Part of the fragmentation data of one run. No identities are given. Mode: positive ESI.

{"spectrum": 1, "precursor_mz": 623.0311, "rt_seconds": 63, "mz_values": [623.0327,567.8799,540.0062,535.0424,455.9970,354.9369,333.9394,290.9245,276.9240,89.9911], "intensity_values": [100.00,34.48,50.35,34.48,39.99,36.56,35.16,41.36,35.16,40.69]}

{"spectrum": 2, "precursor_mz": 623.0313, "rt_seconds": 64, "mz_values": [623.0397,524.9103,477.9817,477.0043,417.0642,414.7614,385.8703,379.0901,320.9148,231.0279], "intensity_values": [100.00,36.67,57.50,39.17,36.67,38.35,55.00,36.67,39.17,39.17]}

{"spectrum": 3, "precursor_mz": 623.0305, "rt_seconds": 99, "mz_values": [623.0321,606.4198,541.0001,539.9942,506.9980,506.4968,505.3521,479.8915,426.7700,296.8712], "intensity_values": [100.00,23.64,22.73,25.46,23.64,24.56,25.00,24.56,24.56,22.73]}

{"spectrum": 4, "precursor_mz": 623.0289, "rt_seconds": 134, "mz_values": [623.0341,620.7890,540.0017,475.9805,428.1636,418.4743,399.9969,398.9638,245.1984,181.0832], "intensity_values": [100.00,66.67,55.90,70.96,52.69,70.96,67.75,68.80,59.12,73.09]}

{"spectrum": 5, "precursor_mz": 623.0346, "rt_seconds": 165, "mz_values": [623.0288,476.0193,473.4033,416.9628,407.8594,391.9626,350.9930,260.9709,190.0622,129.1173], "intensity_values": [100.00,41.77,42.35,31.19,31.19,32.94,32.94,35.30,33.53,45.31]}

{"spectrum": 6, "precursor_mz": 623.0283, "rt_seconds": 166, "mz_values": [594.9653,524.2226,492.9255,469.3158,428.9122,414.9718,399.9607,363.1633,318.8383,312.9274], "intensity_values": [78.45,66.12,75.36,67.67,78.45,69.21,70.76,100.00,70.76,81.50]}

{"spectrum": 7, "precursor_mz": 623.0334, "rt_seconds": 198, "mz_values": [623.0300,540.0048,490.2859,484.9830,471.9295,465.9675,370.8948,362.9819,287.9890,126.0124], "intensity_values": [100.00,67.06,63.42,59.74,91.45,63.42,70.70,59.74,81.71,62.19]}

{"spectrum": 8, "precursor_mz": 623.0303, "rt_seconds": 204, "mz_values": [623.0290,477.9992,476.4966,416.1230,408.8034,380.8029,351.9509,279.9792,269.1362,98.9852], "intensity_values": [100.00,53.65,46.38,45.45,47.28,56.37,57.27,48.20,48.20,60.89]}

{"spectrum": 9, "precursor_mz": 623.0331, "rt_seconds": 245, "mz_values": [623.0370,539.9950,525.9810,488.0080,485.8148,476.0148,439.2290,405.0818,323.1622,247.1695], "intensity_values": [100.00,91.01,60.35,45.97,53.17,54.06,46.86,46.86,49.57,45.04]}

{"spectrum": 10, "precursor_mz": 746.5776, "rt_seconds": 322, "mz_values": [653.1210,606.5485,605.5530,604.5358,603.5412,592.0403,530.7974,323.1587,184.0714,136.0823], "intensity_values": [12.02,23.06,17.25,17.05,15.31,11.82,12.60,11.82,100.00,12.60]}

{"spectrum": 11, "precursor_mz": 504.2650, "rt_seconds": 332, "mz_values": [504.2617,434.3102,410.8276,398.0509,353.2236,323.2266,321.1178,292.1158,261.0287,257.1028], "intensity_values": [100.00,12.32,15.28,11.25,12.52,13.38,11.04,15.28,12.52,12.95]}

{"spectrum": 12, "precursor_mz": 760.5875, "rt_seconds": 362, "mz_values": [605.5541,604.9769,498.7736,463.9314,437.2027,266.2564,185.0808,184.0719,173.0397,158.9713], "intensity_values": [9.31,8.47,12.27,8.61,8.04,7.90,15.52,100.00,7.76,8.04]}

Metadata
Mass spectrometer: maXis
Run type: blank
Project: WinCF pH Experiment Dec 2015
MassIVE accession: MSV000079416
